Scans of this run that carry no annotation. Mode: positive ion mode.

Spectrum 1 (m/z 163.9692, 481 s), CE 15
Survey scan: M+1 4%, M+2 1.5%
BEGIN PEAKS
120.077 0.67;
122.061 0.51;
123.046 0.51;
135.093 1.00;
150.022 0.98
END PEAKS

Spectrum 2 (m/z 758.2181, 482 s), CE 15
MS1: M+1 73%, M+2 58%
BEGIN PEAKS
147.065 0.21;
207.032 0.22;
221.085 0.29;
222.083 0.05;
281.050 1.00;
282.050 0.28;
282.056 0.11;
326.964 0.17;
341.015 0.31;
341.021 0.19;
342.016 0.08;
342.024 0.09;
343.015 0.13;
355.070 0.18;
356.072 0.05;
415.034 0.17;
416.038 0.05;
429.090 0.11;
503.098 0.09;
503.115 0.08;
504.106 0.10;
758.228 0.08
END PEAKS

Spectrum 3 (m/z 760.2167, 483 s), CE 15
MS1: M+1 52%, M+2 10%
BEGIN PEAKS
147.065 0.27;
207.034 0.24;
209.032 0.10;
221.082 0.25;
281.049 1.00;
282.047 0.20;
282.054 0.50;
283.047 0.45;
328.961 0.12;
341.019 0.26;
342.012 0.22;
343.013 0.23;
348.929 0.09;
355.071 0.15;
357.069 0.16;
415.034 0.13;
416.034 0.11;
416.044 0.12;
430.082 0.11;
503.119 0.10;
505.104 0.18;
606.947 0.09
END PEAKS

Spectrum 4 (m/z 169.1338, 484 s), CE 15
BEGIN PEAKS
108.038 1.00;
136.091 0.58;
137.077 0.52;
143.311 0.85
END PEAKS

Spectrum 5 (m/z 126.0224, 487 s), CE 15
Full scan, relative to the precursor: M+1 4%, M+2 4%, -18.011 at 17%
BEGIN PEAKS
107.009 1.00;
107.981 0.42;
108.012 0.50;
108.996 0.33;
113.148 0.85;
126.024 0.31
END PEAKS

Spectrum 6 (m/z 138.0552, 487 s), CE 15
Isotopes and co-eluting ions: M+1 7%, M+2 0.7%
BEGIN PEAKS
100.973 0.20;
110.034 0.37;
121.041 0.32;
123.089 0.50;
138.052 1.00
END PEAKS

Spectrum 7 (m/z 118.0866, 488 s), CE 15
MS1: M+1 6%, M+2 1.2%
BEGIN PEAKS
102.093 1.00;
118.087 0.20
END PEAKS

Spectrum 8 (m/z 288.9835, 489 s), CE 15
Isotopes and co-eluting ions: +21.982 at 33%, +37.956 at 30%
BEGIN PEAKS
100.005 0.08;
100.091 0.11;
105.068 0.08;
106.041 0.18;
120.924 0.11;
128.070 0.08;
134.990 0.08;
161.952 0.12;
163.968 1.00;
169.147 0.07;
170.104 0.09;
174.184 0.08;
177.063 0.12;
178.962 0.11;
185.016 0.13;
192.080 0.13;
201.111 0.12;
206.009 0.09;
219.130 0.10;
247.003 0.09;
250.969 0.09;
261.718 0.12
END PEAKS

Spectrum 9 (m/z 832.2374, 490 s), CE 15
BEGIN PEAKS
147.064 0.11;
207.031 0.25;
221.084 0.63;
222.081 0.08;
266.995 0.18;
267.002 0.18;
281.050 0.67;
282.050 0.19;
332.955 0.08;
341.013 0.13;
341.021 0.17;
342.017 0.14;
343.017 0.09;
355.069 1.00;
356.062 0.12;
356.068 0.23;
356.077 0.10;
357.067 0.21;
415.034 0.23;
429.087 0.21;
503.103 0.08;
832.236 0.18
END PEAKS

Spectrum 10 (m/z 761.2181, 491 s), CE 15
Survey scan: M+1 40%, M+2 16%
BEGIN PEAKS
201.931 0.17;
201.935 0.21;
207.032 0.16;
209.030 0.16;
221.085 0.63;
223.090 0.14;
281.050 0.67;
282.050 0.63;
282.056 0.21;
283.049 1.00;
300.057 0.14;
341.012 0.20;
341.021 0.17;
342.019 0.25;
343.012 0.51;
343.019 0.22;
355.070 0.15;
357.071 0.17;
425.299 0.22;
430.086 0.21;
505.099 0.14;
761.222 0.26
END PEAKS

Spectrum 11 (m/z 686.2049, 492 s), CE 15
BEGIN PEAKS
147.065 0.23;
148.070 0.17;
185.959 0.52;
221.085 0.36;
222.087 0.22;
266.999 0.35;
268.000 0.33;
310.964 0.50;
310.976 0.16;
325.986 0.16;
341.018 1.00;
342.011 0.33;
343.015 0.55;
344.020 0.15;
357.066 0.20;
429.086 0.35;
430.090 0.31;
431.085 0.18;
432.087 0.19;
435.980 0.31;
637.942 0.15;
686.199 0.22
END PEAKS

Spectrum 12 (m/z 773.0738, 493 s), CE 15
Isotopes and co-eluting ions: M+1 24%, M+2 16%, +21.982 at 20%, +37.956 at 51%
BEGIN PEAKS
134.839 0.06;
148.001 0.22;
148.005 0.95;
149.990 0.07;
150.002 0.09;
184.070 0.09;
266.997 0.07;
273.019 1.00;
348.938 0.09;
377.679 0.06;
398.033 0.80;
398.889 0.10;
400.035 0.06;
479.039 0.05;
523.040 0.19;
523.056 0.06;
524.050 0.08;
525.037 0.06;
530.526 0.05;
742.853 0.09;
742.869 0.08;
754.568 0.05
END PEAKS

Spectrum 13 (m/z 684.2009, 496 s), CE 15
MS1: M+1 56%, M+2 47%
BEGIN PEAKS
147.066 0.12;
185.960 0.11;
207.031 0.24;
221.085 0.51;
222.090 0.05;
266.997 0.14;
268.001 0.11;
281.051 0.26;
282.051 0.10;
326.974 0.10;
341.017 1.00;
342.020 0.28;
343.011 0.11;
343.017 0.18;
355.069 0.38;
356.070 0.05;
357.064 0.06;
359.032 0.08;
400.986 0.09;
429.088 0.52;
430.085 0.20;
684.199 0.06
END PEAKS

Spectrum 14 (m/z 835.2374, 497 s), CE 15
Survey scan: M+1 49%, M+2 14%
BEGIN PEAKS
147.068 0.25;
149.045 0.17;
207.032 0.15;
209.032 0.12;
221.087 0.41;
223.081 0.14;
267.001 0.18;
268.004 0.11;
268.994 0.16;
281.051 0.71;
282.054 0.37;
283.043 0.11;
283.050 0.36;
343.015 0.25;
355.070 1.00;
356.071 0.31;
357.068 0.57;
357.079 0.14;
358.069 0.23;
429.086 0.15;
580.581 0.11;
835.239 0.20
END PEAKS

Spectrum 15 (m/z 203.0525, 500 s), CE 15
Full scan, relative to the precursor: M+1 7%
BEGIN PEAKS
108.069 0.52;
115.057 0.79;
117.072 0.29;
120.070 0.29;
124.022 0.33;
125.940 0.52;
128.064 0.29;
129.067 0.38;
139.124 0.34;
145.066 0.26;
148.091 0.67;
158.066 0.60;
160.115 0.47;
163.966 0.89;
176.071 0.38;
177.078 0.28;
177.141 0.43;
187.088 0.33;
187.104 0.24;
191.092 1.00;
192.082 0.48
END PEAKS

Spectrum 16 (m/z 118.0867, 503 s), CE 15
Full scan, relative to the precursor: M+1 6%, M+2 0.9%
BEGIN PEAKS
111.828 1.00;
118.088 0.85
END PEAKS

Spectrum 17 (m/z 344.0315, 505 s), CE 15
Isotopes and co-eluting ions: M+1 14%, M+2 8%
BEGIN PEAKS
104.056 0.29;
109.103 0.13;
142.966 0.24;
163.966 0.22;
163.971 1.00;
184.096 0.13;
225.086 0.22;
228.051 0.27;
240.231 0.71;
240.240 0.32;
264.710 0.15;
274.749 0.33;
284.010 0.14;
284.016 0.13;
296.915 0.13;
298.921 0.22;
312.331 0.16;
325.223 0.16;
326.964 0.79;
326.971 0.27;
327.969 0.50;
328.961 0.53
END PEAKS

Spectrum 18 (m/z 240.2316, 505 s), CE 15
BEGIN PEAKS
110.071 0.25;
119.000 0.21;
124.075 0.34;
126.024 0.20;
165.072 0.33;
166.075 0.25;
170.095 0.19;
178.079 0.22;
183.093 1.00;
187.074 0.27;
191.001 0.28;
193.100 0.33;
197.093 0.28;
203.056 0.18;
208.028 0.19;
212.086 0.33;
240.228 0.28
END PEAKS

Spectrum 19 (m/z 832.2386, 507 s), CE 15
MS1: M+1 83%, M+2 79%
BEGIN PEAKS
147.065 0.17;
149.048 0.12;
207.032 0.16;
208.034 0.06;
221.084 0.48;
222.089 0.08;
223.078 0.09;
266.999 0.25;
267.999 0.18;
281.051 0.78;
282.052 0.18;
283.050 0.07;
326.961 0.10;
341.018 0.34;
343.021 0.08;
355.069 1.00;
356.070 0.36;
357.067 0.14;
400.985 0.15;
429.086 0.07;
503.106 0.07;
832.236 0.14
END PEAKS

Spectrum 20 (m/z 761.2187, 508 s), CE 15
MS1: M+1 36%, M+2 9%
BEGIN PEAKS
147.066 0.30;
207.033 0.12;
221.082 0.44;
266.998 0.19;
281.050 1.00;
282.052 0.72;
283.050 0.66;
284.047 0.16;
295.100 0.13;
326.969 0.15;
327.965 0.15;
328.964 0.12;
341.013 0.17;
341.020 0.12;
342.016 0.33;
343.014 0.42;
344.016 0.20;
344.676 0.16;
357.072 0.21;
417.038 0.18;
432.088 0.15;
525.161 0.13
END PEAKS

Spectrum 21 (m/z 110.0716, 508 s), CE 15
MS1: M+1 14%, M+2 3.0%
BEGIN PEAKS
100.754 1.00
END PEAKS

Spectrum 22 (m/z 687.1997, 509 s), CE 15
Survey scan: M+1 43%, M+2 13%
BEGIN PEAKS
147.066 0.38;
148.063 0.55;
207.029 0.31;
209.035 0.35;
221.084 0.39;
326.980 0.32;
341.019 0.51;
341.026 0.27;
342.012 0.30;
342.021 0.81;
343.011 0.82;
343.021 0.41;
344.015 0.72;
345.017 0.39;
356.070 0.37;
357.074 0.62;
429.085 0.29;
429.093 0.47;
430.091 0.43;
431.086 1.00;
625.858 0.47;
687.198 0.59
END PEAKS

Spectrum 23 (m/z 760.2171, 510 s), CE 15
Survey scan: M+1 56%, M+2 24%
BEGIN PEAKS
147.065 0.28;
149.045 0.08;
207.032 0.17;
221.083 0.19;
222.086 0.10;
267.001 0.11;
281.050 1.00;
282.053 0.34;
283.051 0.37;
284.052 0.15;
326.964 0.12;
341.019 0.24;
342.013 0.10;
342.020 0.20;
343.010 0.19;
343.019 0.16;
355.070 0.10;
356.072 0.09;
429.087 0.09;
431.087 0.08;
476.000 0.11;
760.223 0.09
END PEAKS

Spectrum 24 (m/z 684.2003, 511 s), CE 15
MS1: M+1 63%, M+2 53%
BEGIN PEAKS
147.066 0.26;
149.046 0.10;
207.032 0.43;
208.031 0.09;
221.085 0.55;
266.999 0.40;
281.045 0.10;
281.052 0.27;
282.053 0.12;
324.985 0.39;
341.017 1.00;
342.010 0.10;
342.019 0.39;
343.017 0.17;
355.068 0.43;
356.069 0.15;
357.067 0.12;
400.983 0.27;
429.088 0.96;
430.087 0.24;
431.085 0.26;
684.197 0.11
END PEAKS

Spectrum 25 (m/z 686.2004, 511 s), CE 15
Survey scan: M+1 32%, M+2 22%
BEGIN PEAKS
207.031 0.87;
209.032 0.54;
221.084 0.34;
222.083 0.30;
267.000 0.47;
268.001 0.47;
268.998 0.33;
281.045 0.29;
281.052 0.41;
282.052 0.27;
325.988 0.35;
341.016 1.00;
342.013 0.42;
342.018 0.90;
343.017 0.99;
355.071 0.32;
356.069 0.44;
357.067 0.49;
429.087 0.59;
430.094 0.28;
431.080 0.63;
686.200 0.78
END PEAKS

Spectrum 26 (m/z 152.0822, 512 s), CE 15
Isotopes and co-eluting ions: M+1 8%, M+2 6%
BEGIN PEAKS
110.034 0.36;
136.010 0.63;
136.016 1.00;
136.020 0.73
END PEAKS

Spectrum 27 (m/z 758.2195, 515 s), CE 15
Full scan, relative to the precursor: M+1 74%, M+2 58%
BEGIN PEAKS
147.066 0.24;
207.032 0.18;
221.085 0.32;
225.042 0.06;
266.998 0.12;
281.051 1.00;
282.052 0.21;
283.049 0.13;
324.987 0.06;
326.967 0.17;
341.019 0.32;
342.016 0.10;
342.024 0.04;
343.020 0.08;
355.064 0.05;
355.071 0.13;
356.069 0.07;
415.037 0.09;
429.087 0.15;
503.108 0.11;
758.211 0.05;
758.228 0.07
END PEAKS

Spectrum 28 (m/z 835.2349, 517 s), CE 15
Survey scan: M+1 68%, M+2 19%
BEGIN PEAKS
147.066 0.20;
176.877 0.21;
207.034 0.22;
221.082 0.65;
222.084 0.14;
223.082 0.18;
267.001 0.43;
281.052 1.00;
282.052 0.86;
283.042 0.18;
283.052 0.27;
341.014 0.21;
342.016 0.14;
343.017 0.21;
355.071 0.84;
356.068 0.65;
356.077 0.16;
357.064 0.45;
357.073 0.60;
405.750 0.14;
431.085 0.15;
835.239 0.18
END PEAKS

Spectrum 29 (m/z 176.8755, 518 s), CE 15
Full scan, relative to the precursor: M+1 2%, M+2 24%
BEGIN PEAKS
105.083 0.41;
105.909 0.36;
109.079 0.36;
114.069 0.82;
128.065 0.67;
129.992 0.82;
132.041 0.62;
132.068 0.79;
134.062 0.51;
141.884 0.50;
147.141 0.90;
161.092 0.41;
165.138 0.49;
174.110 0.41;
176.877 1.00
END PEAKS

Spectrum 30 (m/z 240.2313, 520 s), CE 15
BEGIN PEAKS
126.090 0.58;
131.057 0.49;
158.094 0.33;
165.122 0.87;
177.099 0.64;
179.965 0.60;
185.106 0.36;
210.089 1.00;
222.089 0.38;
223.181 0.38
END PEAKS

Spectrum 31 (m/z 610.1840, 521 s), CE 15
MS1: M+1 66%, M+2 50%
BEGIN PEAKS
176.875 0.52;
178.872 0.25;
191.001 0.11;
207.032 0.19;
221.082 0.28;
222.083 0.21;
238.749 0.10;
255.145 0.10;
266.999 0.66;
267.008 0.10;
268.006 0.19;
281.046 0.24;
281.055 0.27;
282.046 0.15;
282.055 0.10;
355.070 1.00;
355.079 0.14;
356.068 0.12;
357.065 0.30;
386.673 0.13;
401.982 0.18;
516.157 0.15
END PEAKS

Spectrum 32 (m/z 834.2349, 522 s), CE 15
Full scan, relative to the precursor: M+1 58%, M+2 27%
BEGIN PEAKS
147.067 0.11;
149.046 0.11;
207.031 0.14;
221.084 0.54;
222.085 0.11;
266.998 0.24;
267.999 0.13;
269.002 0.12;
281.050 0.59;
281.055 0.18;
282.053 0.31;
283.050 0.15;
326.966 0.14;
341.018 0.12;
342.020 0.12;
355.068 1.00;
356.069 0.54;
357.066 0.30;
400.982 0.11;
402.981 0.11;
430.094 0.10;
834.241 0.18
END PEAKS

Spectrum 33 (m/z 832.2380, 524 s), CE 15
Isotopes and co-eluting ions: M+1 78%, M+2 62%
BEGIN PEAKS
147.066 0.16;
176.876 0.09;
178.874 0.08;
207.034 0.28;
221.086 0.56;
222.085 0.14;
266.999 0.40;
268.001 0.07;
281.051 0.83;
282.047 0.10;
341.017 0.27;
342.018 0.13;
355.070 1.00;
356.067 0.25;
356.077 0.08;
357.066 0.17;
400.986 0.12;
415.033 0.08;
416.037 0.07;
429.086 0.07;
503.107 0.13;
832.236 0.22
END PEAKS

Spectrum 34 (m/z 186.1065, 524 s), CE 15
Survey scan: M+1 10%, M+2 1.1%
BEGIN PEAKS
100.021 0.22;
109.078 0.09;
114.113 0.06;
117.071 0.05;
127.033 1.00;
127.066 0.04;
127.096 0.03;
129.024 0.02;
129.029 0.08;
186.106 0.03
END PEAKS

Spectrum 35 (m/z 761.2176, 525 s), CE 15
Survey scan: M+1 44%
BEGIN PEAKS
147.064 0.22;
147.068 0.31;
176.870 0.22;
176.877 0.47;
207.031 0.32;
221.079 0.16;
221.084 0.17;
222.085 0.21;
223.082 0.29;
281.049 1.00;
282.051 0.47;
283.048 0.20;
301.056 0.20;
326.969 0.15;
329.958 0.15;
342.017 0.48;
355.072 0.24;
356.070 0.28;
357.068 0.15;
416.038 0.19;
429.088 0.17;
430.086 0.23
END PEAKS

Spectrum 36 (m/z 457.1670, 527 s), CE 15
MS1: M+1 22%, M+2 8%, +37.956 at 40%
BEGIN PEAKS
113.108 0.09;
125.016 0.03;
126.024 0.05;
127.033 0.06;
140.040 0.01;
178.873 0.01;
184.090 1.00;
185.096 0.24;
186.083 0.02;
186.088 0.03;
186.104 0.15;
187.111 0.01;
199.111 0.01;
230.096 0.05;
251.041 0.01;
310.112 0.08;
310.117 0.06;
311.114 0.01;
326.111 0.10;
339.022 0.02;
366.403 0.02;
398.087 0.01
END PEAKS

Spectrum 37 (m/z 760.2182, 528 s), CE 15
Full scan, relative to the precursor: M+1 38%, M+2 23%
BEGIN PEAKS
147.068 0.19;
176.874 0.29;
207.033 0.18;
221.079 0.15;
221.088 0.22;
222.084 0.13;
266.995 0.12;
281.051 1.00;
282.049 0.56;
283.050 0.24;
341.018 0.28;
342.018 0.13;
343.016 0.29;
355.072 0.11;
356.068 0.15;
363.912 0.15;
415.034 0.13;
417.031 0.11;
431.090 0.15;
504.102 0.12;
505.106 0.12;
574.641 0.14
END PEAKS

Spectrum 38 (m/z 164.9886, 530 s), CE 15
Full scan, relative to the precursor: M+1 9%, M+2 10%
BEGIN PEAKS
101.105 0.30;
111.057 0.18;
121.068 0.34;
125.085 0.35;
128.149 0.34;
129.027 0.23;
131.966 0.28;
134.992 0.40;
137.830 0.33;
138.089 0.26;
149.090 0.33;
150.062 1.00;
152.080 0.32
END PEAKS

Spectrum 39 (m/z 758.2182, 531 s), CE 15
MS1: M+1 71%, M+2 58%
BEGIN PEAKS
147.065 0.16;
147.068 0.11;
176.874 0.08;
207.030 0.17;
221.084 0.30;
222.085 0.10;
265.020 0.06;
266.994 0.07;
268.982 0.06;
281.050 1.00;
282.051 0.25;
283.049 0.16;
326.965 0.16;
341.017 0.55;
342.019 0.12;
343.013 0.09;
355.069 0.27;
415.029 0.08;
415.039 0.07;
429.084 0.09;
503.099 0.06;
758.216 0.14
END PEAKS

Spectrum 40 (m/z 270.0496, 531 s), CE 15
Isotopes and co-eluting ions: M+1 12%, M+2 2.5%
BEGIN PEAKS
117.057 0.28;
120.096 0.38;
133.055 0.71;
149.096 0.44;
168.079 0.50;
168.142 0.50;
178.963 0.44;
179.104 0.40;
181.942 0.33;
184.090 0.79;
187.096 0.33;
188.128 0.35;
191.089 0.42;
193.979 0.31;
201.144 1.00;
209.177 0.37;
211.179 0.42;
235.181 0.46;
253.190 0.40;
254.035 0.67;
265.198 0.29
END PEAKS

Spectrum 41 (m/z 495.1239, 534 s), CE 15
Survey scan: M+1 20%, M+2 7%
BEGIN PEAKS
163.981 0.18;
164.984 0.19;
164.988 0.56;
169.069 0.12;
176.878 0.81;
178.872 0.20;
186.106 0.24;
188.013 0.11;
207.022 0.11;
207.971 0.11;
208.028 0.13;
222.044 0.14;
223.053 0.14;
224.065 0.25;
268.050 1.00;
304.992 0.23;
320.984 0.33;
364.192 0.12;
392.054 0.30;
392.061 0.35;
408.053 0.23;
463.945 0.12
END PEAKS

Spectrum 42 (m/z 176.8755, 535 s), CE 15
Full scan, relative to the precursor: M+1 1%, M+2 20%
BEGIN PEAKS
101.906 0.39;
114.036 0.32;
117.055 0.45;
126.827 0.57;
134.061 0.35;
135.071 0.39;
145.939 0.37;
150.095 1.00;
151.819 0.53;
160.088 0.31;
163.097 0.39;
170.068 0.51;
176.877 0.29
END PEAKS

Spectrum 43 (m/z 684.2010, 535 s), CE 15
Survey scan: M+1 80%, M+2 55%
BEGIN PEAKS
147.065 0.32;
176.875 0.12;
207.032 0.45;
221.083 0.34;
266.998 0.26;
281.048 0.21;
281.054 0.08;
324.984 0.12;
341.017 1.00;
342.018 0.36;
343.011 0.11;
343.022 0.11;
355.069 0.48;
356.068 0.16;
400.981 0.09;
418.785 0.08;
429.088 0.45;
430.089 0.44;
431.082 0.10;
431.092 0.15;
604.830 0.07;
684.207 0.08
END PEAKS

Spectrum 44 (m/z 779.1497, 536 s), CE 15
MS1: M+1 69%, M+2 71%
BEGIN PEAKS
176.877 0.71;
176.906 0.08;
177.099 0.11;
179.134 0.10;
338.964 0.11;
416.739 0.08;
452.696 0.16;
452.851 0.11;
454.706 0.08;
456.690 0.10;
512.653 0.09;
515.544 0.07;
527.886 0.08;
572.139 0.07;
575.636 0.09;
592.596 0.26;
592.612 0.26;
678.548 0.07;
687.055 0.12;
733.972 0.10;
757.422 0.10;
779.158 1.00
END PEAKS

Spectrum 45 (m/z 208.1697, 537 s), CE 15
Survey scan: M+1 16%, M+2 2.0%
BEGIN PEAKS
105.077 0.06;
133.104 0.08;
137.083 0.08;
139.076 0.07;
151.128 0.12;
154.126 0.13;
162.093 0.11;
163.095 0.08;
165.114 0.07;
176.109 0.47;
177.116 0.13;
178.114 0.08;
178.120 0.13;
178.126 0.20;
192.135 0.59;
192.140 0.61;
193.143 0.31;
193.148 0.32;
193.218 0.08;
194.140 0.10;
202.905 0.07;
208.170 1.00
END PEAKS

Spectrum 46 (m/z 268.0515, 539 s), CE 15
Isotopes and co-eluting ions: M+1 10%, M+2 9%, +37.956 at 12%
BEGIN PEAKS
107.051 0.61;
108.082 0.44;
119.087 0.78;
121.077 0.69;
135.992 0.67;
137.049 0.97;
150.080 0.50;
164.061 0.81;
190.124 0.44;
194.015 0.63;
194.097 0.83;
197.976 0.53;
198.109 0.69;
205.170 0.56;
206.135 0.69;
210.048 0.58;
210.151 1.00;
211.126 0.44;
231.060 0.50;
242.929 0.58;
257.155 0.53;
257.289 0.78
END PEAKS

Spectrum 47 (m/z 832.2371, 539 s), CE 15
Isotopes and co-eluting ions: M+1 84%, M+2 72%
BEGIN PEAKS
147.066 0.14;
176.876 0.06;
207.034 0.17;
221.084 0.50;
222.084 0.07;
223.080 0.06;
266.999 0.23;
281.050 0.72;
282.052 0.18;
283.046 0.06;
326.967 0.09;
341.014 0.14;
341.021 0.16;
342.023 0.06;
355.069 1.00;
356.071 0.20;
357.069 0.12;
400.981 0.10;
415.042 0.06;
416.035 0.06;
429.085 0.09;
832.225 0.09
END PEAKS

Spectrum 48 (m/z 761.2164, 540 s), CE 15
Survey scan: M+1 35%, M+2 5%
BEGIN PEAKS
147.067 0.11;
176.874 0.28;
207.031 0.14;
221.082 0.15;
221.088 0.24;
222.086 0.15;
269.001 0.15;
281.051 1.00;
282.041 0.11;
282.052 0.48;
283.048 0.52;
326.968 0.12;
327.961 0.11;
341.018 0.25;
342.027 0.16;
343.014 0.28;
355.071 0.22;
357.074 0.13;
415.039 0.09;
505.100 0.13;
506.104 0.12;
761.215 0.23
END PEAKS

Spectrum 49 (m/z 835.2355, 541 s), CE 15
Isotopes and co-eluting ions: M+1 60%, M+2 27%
BEGIN PEAKS
147.064 0.14;
176.875 0.33;
221.084 0.42;
222.088 0.25;
223.084 0.19;
267.002 0.19;
268.993 0.23;
281.047 0.51;
282.053 0.45;
283.050 0.72;
284.047 0.21;
341.013 0.30;
343.010 0.15;
343.019 0.19;
355.069 1.00;
356.069 0.59;
357.066 0.53;
358.068 0.16;
431.084 0.17;
505.110 0.21;
574.632 0.17;
590.609 0.21
END PEAKS

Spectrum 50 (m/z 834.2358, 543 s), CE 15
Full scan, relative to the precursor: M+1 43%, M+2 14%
BEGIN PEAKS
147.066 0.13;
208.033 0.15;
221.084 0.38;
222.084 0.33;
223.080 0.19;
266.994 0.19;
267.001 0.23;
267.997 0.15;
268.996 0.19;
281.051 1.00;
282.051 0.45;
283.047 0.28;
326.963 0.16;
341.016 0.23;
342.020 0.14;
343.012 0.13;
355.070 0.78;
356.069 0.86;
357.060 0.19;
357.068 0.59;
429.090 0.16;
834.232 0.30
END PEAKS

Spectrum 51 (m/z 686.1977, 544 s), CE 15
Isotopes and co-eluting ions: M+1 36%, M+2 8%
BEGIN PEAKS
147.066 0.21;
207.032 0.48;
221.086 1.00;
222.087 0.40;
223.080 0.24;
266.995 0.18;
267.003 0.27;
268.998 0.20;
281.053 0.38;
324.991 0.18;
325.988 0.15;
341.017 0.66;
342.017 0.82;
342.027 0.15;
343.018 0.48;
355.066 0.23;
356.071 0.62;
357.073 0.17;
429.087 0.18;
430.086 0.51;
431.085 0.62;
686.198 0.22
END PEAKS

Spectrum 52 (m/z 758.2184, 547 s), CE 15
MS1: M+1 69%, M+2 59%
BEGIN PEAKS
147.067 0.24;
149.046 0.07;
207.033 0.18;
221.084 0.28;
267.000 0.08;
281.050 1.00;
282.052 0.33;
283.050 0.16;
284.050 0.06;
299.060 0.08;
326.965 0.15;
341.017 0.49;
342.016 0.08;
342.023 0.06;
343.017 0.07;
355.069 0.19;
356.073 0.08;
415.034 0.14;
429.087 0.14;
430.088 0.07;
504.104 0.08;
758.223 0.13
END PEAKS

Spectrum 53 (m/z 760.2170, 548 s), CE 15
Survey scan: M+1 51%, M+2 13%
BEGIN PEAKS
147.067 0.36;
176.876 0.14;
207.032 0.22;
208.032 0.14;
209.031 0.12;
221.085 0.52;
222.086 0.12;
266.995 0.13;
281.051 1.00;
281.059 0.15;
282.051 0.62;
283.050 0.44;
326.965 0.14;
341.016 0.45;
341.024 0.11;
342.018 0.37;
355.071 0.13;
357.069 0.17;
416.035 0.24;
503.109 0.11;
505.095 0.13;
760.222 0.19
END PEAKS

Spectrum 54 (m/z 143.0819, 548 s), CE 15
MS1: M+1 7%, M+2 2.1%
BEGIN PEAKS
100.355 1.00;
101.079 0.97;
143.080 0.88
END PEAKS

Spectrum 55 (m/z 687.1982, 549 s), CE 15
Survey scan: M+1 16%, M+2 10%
BEGIN PEAKS
178.875 0.13;
207.035 0.30;
250.999 0.19;
266.997 0.28;
268.995 0.25;
281.051 0.28;
282.048 0.28;
320.726 0.14;
325.982 0.25;
326.985 0.28;
341.017 0.39;
342.015 0.54;
343.016 1.00;
345.005 0.30;
355.068 0.15;
357.064 0.40;
402.980 0.23;
430.086 0.42;
431.089 0.26;
432.081 0.18;
478.258 0.16;
618.842 0.19
END PEAKS

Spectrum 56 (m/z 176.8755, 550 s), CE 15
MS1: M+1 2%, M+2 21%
BEGIN PEAKS
103.864 0.47;
109.009 0.25;
117.060 0.45;
117.105 0.25;
120.052 0.47;
122.016 0.77;
127.855 0.48;
132.078 0.23;
133.078 0.77;
133.088 0.26;
135.094 0.40;
137.087 0.40;
137.107 1.00;
139.089 0.44;
147.081 0.37;
148.077 0.81;
150.982 0.25;
151.867 0.34;
153.068 0.32;
162.071 0.62;
166.148 0.38
END PEAKS

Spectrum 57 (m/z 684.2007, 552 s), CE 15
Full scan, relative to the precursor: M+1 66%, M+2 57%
BEGIN PEAKS
147.065 0.28;
207.032 0.46;
208.034 0.13;
221.085 0.41;
266.999 0.35;
268.002 0.08;
281.049 0.23;
281.055 0.15;
324.985 0.22;
341.017 1.00;
342.017 0.44;
343.012 0.23;
355.068 0.40;
356.065 0.11;
357.064 0.10;
359.028 0.08;
400.980 0.17;
429.086 0.44;
429.096 0.25;
430.089 0.26;
430.098 0.09;
684.196 0.24
END PEAKS

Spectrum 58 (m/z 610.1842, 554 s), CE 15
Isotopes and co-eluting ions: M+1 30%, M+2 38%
BEGIN PEAKS
147.065 0.21;
148.068 0.12;
149.045 0.17;
176.874 0.22;
178.876 0.31;
184.068 0.14;
207.032 0.14;
221.079 0.19;
221.086 0.36;
266.999 0.84;
268.004 0.13;
268.996 0.30;
281.050 0.66;
282.049 0.16;
284.042 0.16;
355.069 1.00;
356.061 0.11;
356.071 0.47;
357.070 0.23;
400.980 0.26;
402.990 0.15;
491.105 0.12
END PEAKS

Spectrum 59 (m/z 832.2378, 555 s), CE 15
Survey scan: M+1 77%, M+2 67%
BEGIN PEAKS
147.064 0.12;
207.032 0.18;
221.085 0.43;
222.082 0.07;
222.089 0.06;
223.082 0.08;
266.998 0.21;
267.999 0.08;
281.051 0.62;
282.050 0.09;
282.056 0.09;
283.051 0.08;
326.971 0.14;
341.018 0.26;
342.020 0.06;
355.069 1.00;
356.070 0.43;
357.067 0.24;
400.981 0.10;
415.040 0.07;
429.085 0.08;
832.241 0.14
END PEAKS

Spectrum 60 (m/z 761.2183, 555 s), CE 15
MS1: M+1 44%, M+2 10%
BEGIN PEAKS
147.065 0.25;
176.875 0.25;
207.032 0.37;
209.029 0.18;
221.082 0.26;
221.087 0.20;
227.046 0.14;
281.052 0.96;
282.052 1.00;
283.050 1.00;
325.986 0.17;
326.984 0.14;
328.962 0.21;
341.017 0.57;
342.021 0.31;
343.014 0.38;
355.073 0.29;
357.068 0.23;
415.035 0.18;
417.034 0.34;
430.088 0.31;
761.219 0.26
END PEAKS

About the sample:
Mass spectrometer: Waters SYNAPT G2-S
